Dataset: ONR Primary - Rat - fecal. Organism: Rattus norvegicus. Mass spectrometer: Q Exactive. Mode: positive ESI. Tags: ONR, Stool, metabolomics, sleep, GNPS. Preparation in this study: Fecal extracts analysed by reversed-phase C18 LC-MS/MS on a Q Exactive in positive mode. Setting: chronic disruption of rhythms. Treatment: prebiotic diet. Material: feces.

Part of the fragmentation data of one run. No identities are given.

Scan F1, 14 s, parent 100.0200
strong (>30%): 58.9982 77.0086 82.0139
medium (5-30%): 58.9538 59.9990 83.0144 95.0190
weak (<5%): 56.9652 78.0093

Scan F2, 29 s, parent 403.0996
strong (>30%): 59.9454 70.0657 72.0812 84.0810 86.0972 129.1024 164.9555 175.1196 192.9762 289.1602

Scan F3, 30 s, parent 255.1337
strong (>30%): 123.0918 209.1288 255.1319
medium (5-30%): 69.0340 70.0658 81.0340 83.0494 111.0447 195.1134 196.0977

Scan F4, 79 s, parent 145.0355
strong (>30%): 84.9599 121.9662 122.0193
medium (5-30%): 62.9295 72.0811 97.0077 102.9701 103.9555
weak (<5%): 61.0112 112.1121

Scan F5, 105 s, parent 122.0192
strong (>30%): 84.9599 122.0194
medium (5-30%): 62.9296 79.0182 97.0078 102.9704
weak (<5%): 56.9653 78.9975 88.0232 99.0036

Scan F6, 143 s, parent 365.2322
strong (>30%): 365.2334
medium (5-30%): 70.0655 72.0812 81.0703 86.0967 131.0856 145.1009 147.1161 311.2000 347.2241

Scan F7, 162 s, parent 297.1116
strong (>30%): 123.0441 149.0599 187.0753 232.9283 279.1018 297.1106
medium (5-30%): 125.0962 161.0596 250.9396 251.1073

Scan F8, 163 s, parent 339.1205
strong (>30%): 339.1201
medium (5-30%): 70.0657 72.0810 84.0812 85.0288 133.0648 208.2640 225.1218 278.0879

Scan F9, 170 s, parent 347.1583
strong (>30%): 204.0631 347.1569
medium (5-30%): 86.0968 180.1021 187.1440
weak (<5%): 83.1097 142.1225 215.1387 233.1507 315.8224

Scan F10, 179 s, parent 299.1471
strong (>30%): 299.1454
medium (5-30%): 76.9578 247.9763 253.1950

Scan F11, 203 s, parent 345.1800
strong (>30%): 327.1676 345.1779
medium (5-30%): 70.0656 178.0840 190.0840
weak (<5%): 108.8967

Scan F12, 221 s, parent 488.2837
strong (>30%): 196.1081
medium (5-30%): 178.0974 184.1078
weak (<5%): 110.0710 174.8765 180.1027 345.1460

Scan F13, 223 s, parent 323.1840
strong (>30%): 259.0854 277.0958
medium (5-30%): 217.1230 241.0750 260.0881 323.1841
weak (<5%): 223.0653 263.1287 282.0999

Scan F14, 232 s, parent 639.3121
strong (>30%): 212.0661 224.0661 345.1553 389.1447 514.2297
medium (5-30%): 225.0701 346.1588 470.2391 515.2328 639.3100

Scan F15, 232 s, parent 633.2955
strong (>30%): 383.1280 401.1378 508.2131
medium (5-30%): 224.0607 384.1366 633.3010
weak (<5%): 91.9118 173.0056 442.7041 559.7364

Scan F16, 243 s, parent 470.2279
strong (>30%): 345.1447
medium (5-30%): 95.0854 346.1497
weak (<5%): 97.8962 105.0162 105.0704 159.0647 275.2708 454.5367 456.8086

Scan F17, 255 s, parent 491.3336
strong (>30%): 491.3344
medium (5-30%): 99.0813 228.2093 429.3004
weak (<5%): 55.9206 81.0703 120.8400 298.9843 314.1996 349.2633

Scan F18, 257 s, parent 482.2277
strong (>30%): 313.1544
medium (5-30%): 106.0653 148.0759 166.0865 180.1015 285.1596 314.1579

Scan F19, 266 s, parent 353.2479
strong (>30%): 81.0702 95.0854 157.1015 159.1172 183.1171 197.1326 211.1485 225.1634 317.2266 335.2365

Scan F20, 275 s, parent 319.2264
strong (>30%): 95.0861 107.0860 109.1015 133.1016 147.1173 159.1171 255.2106 273.2206 301.2165
medium (5-30%): 223.1487

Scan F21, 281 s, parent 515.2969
strong (>30%): 515.2931
medium (5-30%): 497.2874
weak (<5%): 141.1637 498.2933

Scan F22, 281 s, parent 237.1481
strong (>30%): 135.0800 195.1387 237.1465
medium (5-30%): 95.0857 121.0650 177.1274 181.0862 201.1279 219.1381 224.1239

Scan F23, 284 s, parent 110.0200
strong (>30%): 87.0041
medium (5-30%): 67.0546 77.9989 96.0094
weak (<5%): 72.9376 81.0700 88.0044 90.9477

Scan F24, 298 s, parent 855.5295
strong (>30%): 447.2470 465.2519
medium (5-30%): 59.9171 91.9099 107.0841 232.8528 429.2321 466.2566 711.2245 735.6017

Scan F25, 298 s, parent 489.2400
strong (>30%): 80.9481
medium (5-30%): 447.2433 453.2619 465.2522 466.2598
weak (<5%): 95.0856 107.0859 173.8029 448.2456 471.3090

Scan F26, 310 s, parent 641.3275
strong (>30%): 212.0660 224.0660 337.1499
medium (5-30%): 315.1678 349.1499
weak (<5%): 225.0695 338.1541 641.3344

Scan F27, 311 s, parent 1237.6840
strong (>30%): 202.0840 224.0661 315.1678 337.1499
medium (5-30%): 148.0734 212.0657 327.1687 349.1500 619.3471 641.3293

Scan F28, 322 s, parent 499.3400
strong (>30%): 499.3430
medium (5-30%): 107.9669 427.3198
weak (<5%): 166.1058 206.9518 345.0807 345.1347 489.4030

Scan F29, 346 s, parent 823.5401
strong (>30%): 413.2363 431.2478 449.2578
medium (5-30%): 395.2257 432.2522 450.2607 467.2678
weak (<5%): 414.2412 507.7314 823.5421

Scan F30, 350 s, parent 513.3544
strong (>30%): 513.3591
medium (5-30%): 141.0557 345.2445 361.2360 495.3444

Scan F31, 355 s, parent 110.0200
strong (>30%): 87.0042
medium (5-30%): 67.0546 77.9990 88.0044 96.0093
weak (<5%): 72.9377 90.9481 97.0099

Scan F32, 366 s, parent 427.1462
strong (>30%): 359.1598
medium (5-30%): 149.0962 360.1653
weak (<5%): 95.0857 109.1013 121.1012 122.1394 133.1012 157.1010 169.1291

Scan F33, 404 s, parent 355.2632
strong (>30%): 81.0704 95.0858 107.0856 145.1015 147.1168 159.1172 161.1334 173.1342 213.1641 227.1790

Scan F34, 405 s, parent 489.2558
strong (>30%): 82.9452 421.2698
medium (5-30%): 80.9480 90.9767 422.2714
weak (<5%): 84.9742 339.8000 353.9091 366.6845 489.2592

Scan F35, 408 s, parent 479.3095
strong (>30%): 115.0363
medium (5-30%): 80.9480 158.0572 465.2727

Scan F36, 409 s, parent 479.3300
strong (>30%): 115.0366 479.3325
weak (<5%): 57.9887 91.9140 168.0074

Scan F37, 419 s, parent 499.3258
strong (>30%): 499.3195
medium (5-30%): 90.9767 91.9125 106.8625 158.9643 168.9239 187.1117 282.8634 312.8659 315.1958

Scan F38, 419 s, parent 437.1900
strong (>30%): 307.1137 414.1742
medium (5-30%): 70.8914 144.8159 155.1759 383.1818 396.1636
weak (<5%): 58.9834

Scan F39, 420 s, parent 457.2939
strong (>30%): 115.0367 457.2921
weak (<5%): 64.9778 81.9969 109.1010 116.0400 190.0087

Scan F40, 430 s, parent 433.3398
strong (>30%): 433.3402
medium (5-30%): 90.9765 179.0711
weak (<5%): 85.9655 113.8646 198.2069 293.6906

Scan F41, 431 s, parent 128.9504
strong (>30%): 85.0070 86.0067 88.0759
medium (5-30%): 53.9385 62.0085 72.9371 100.9889 105.9974 111.9682 128.9527

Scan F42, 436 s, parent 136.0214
strong (>30%): 136.0216
weak (<5%): 54.9475 70.9420 79.0543 91.0541 96.0684 107.0483 107.0855 111.9686 129.9789

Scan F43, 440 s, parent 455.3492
strong (>30%): 455.3485
medium (5-30%): 355.2597
weak (<5%): 101.9465 212.1013 240.0457 341.2451

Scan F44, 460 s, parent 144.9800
strong (>30%): 121.9662
medium (5-30%): 62.9295 103.9556 144.9823

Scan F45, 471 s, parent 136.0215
strong (>30%): 136.0216
weak (<5%): 51.9843 70.9422 79.0547 93.0700 95.0009 97.0812 107.0861 109.0762 126.0831

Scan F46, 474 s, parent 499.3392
strong (>30%): 499.3394
medium (5-30%): 90.9768 226.9516
weak (<5%): 87.9863 158.9640

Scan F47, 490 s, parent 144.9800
strong (>30%): 121.9662
medium (5-30%): 62.9295 103.9556 144.9823

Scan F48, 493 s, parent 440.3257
strong (>30%): 440.3258
medium (5-30%): 90.9768 158.0338 305.2807
weak (<5%): 103.0359 104.9220 158.9641

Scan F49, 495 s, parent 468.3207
strong (>30%): 468.3208
medium (5-30%): 172.0497 319.2603
weak (<5%): 223.0041 276.1494 309.3325 341.0343

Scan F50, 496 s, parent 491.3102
strong (>30%): 491.3113
medium (5-30%): 90.9770 226.9515 341.2435 457.1971
weak (<5%): 59.0323

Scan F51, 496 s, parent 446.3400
strong (>30%): 151.0754 165.0908 184.8892 446.3402
medium (5-30%): 90.9770 91.0574 166.0952 177.0904 191.1065 205.1230

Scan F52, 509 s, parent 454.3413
strong (>30%): 454.3419
medium (5-30%): 172.0498 305.2817
weak (<5%): 130.8226 176.0448 212.9338 213.0879 442.1844

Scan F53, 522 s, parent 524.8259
strong (>30%): 184.8893 252.8761 320.8640
medium (5-30%): 69.9026 75.0018

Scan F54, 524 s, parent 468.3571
strong (>30%): 468.3585
medium (5-30%): 186.0654 305.2828
weak (<5%): 53.9322 158.9203

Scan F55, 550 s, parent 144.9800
strong (>30%): 121.9663
medium (5-30%): 62.9295 103.9557 144.9823

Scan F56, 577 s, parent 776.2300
strong (>30%): 73.0471 91.0575 223.0642 285.0094 299.0611 355.0703 359.0289
medium (5-30%): 167.0554 225.0435 371.1030

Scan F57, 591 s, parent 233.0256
strong (>30%): 87.9771 104.0084
medium (5-30%): 67.9896 93.0172 105.0043 147.0143
weak (<5%): 72.0497

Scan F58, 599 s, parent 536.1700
strong (>30%): 167.0557 299.0616
medium (5-30%): 73.0472 91.0575 149.0451 239.0954 281.0508 300.0625 344.9771 415.0374

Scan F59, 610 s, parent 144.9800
strong (>30%): 121.9662
medium (5-30%): 62.9295 103.9557 144.9823

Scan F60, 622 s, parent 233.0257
strong (>30%): 87.9771 104.0085
medium (5-30%): 91.9124 105.0038 147.0146 166.0916 167.1374

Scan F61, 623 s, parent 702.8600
strong (>30%): 90.9767 158.9641 226.9519
medium (5-30%): 362.9270 428.6811 616.0101
weak (<5%): 626.8157

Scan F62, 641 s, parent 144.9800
strong (>30%): 121.9663
medium (5-30%): 62.9295 103.9557 144.9823

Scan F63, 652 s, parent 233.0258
strong (>30%): 87.9770 104.0084
medium (5-30%): 103.8763 105.0041 147.0143 227.9950

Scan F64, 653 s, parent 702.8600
strong (>30%): 90.9767 158.9641 226.9519
medium (5-30%): 60.9320 138.1385 139.0896 190.8810 468.0233 552.9611

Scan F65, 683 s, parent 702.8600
strong (>30%): 90.9768 158.9641 226.9517
medium (5-30%): 91.9108 362.9283
weak (<5%): 291.1686 402.6755

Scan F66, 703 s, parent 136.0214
strong (>30%): 136.0217
medium (5-30%): 94.0651
weak (<5%): 108.0812

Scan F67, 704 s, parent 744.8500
strong (>30%): 64.9778 200.9523
medium (5-30%): 336.9258
weak (<5%): 90.9769 110.9827 130.1724 226.9526 261.2676 404.9183 682.5931

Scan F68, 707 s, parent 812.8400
strong (>30%): 64.9778 200.9523
medium (5-30%): 90.9771 158.9648 226.9527 336.9274 404.9189
weak (<5%): 91.9117

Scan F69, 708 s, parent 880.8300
strong (>30%): 64.9779 200.9524
medium (5-30%): 90.9767 158.9648 226.9518 336.9259 404.9143
weak (<5%): 344.2248 374.9473 751.0965

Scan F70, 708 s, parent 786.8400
strong (>30%): 64.9780 174.9532 200.9523
medium (5-30%): 90.9769 158.9642 226.9515 242.9408 310.9278 378.9169 640.4513

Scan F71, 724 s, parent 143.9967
strong (>30%): 79.0181 84.9598 121.9662 122.0193
medium (5-30%): 62.9295 70.0129 88.0232 102.9703 103.9556 120.0236

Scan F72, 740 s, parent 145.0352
strong (>30%): 121.9663 122.0194
medium (5-30%): 62.9295 84.9599 97.0078 103.9555
weak (<5%): 102.9702 104.0088 123.0229 126.9555
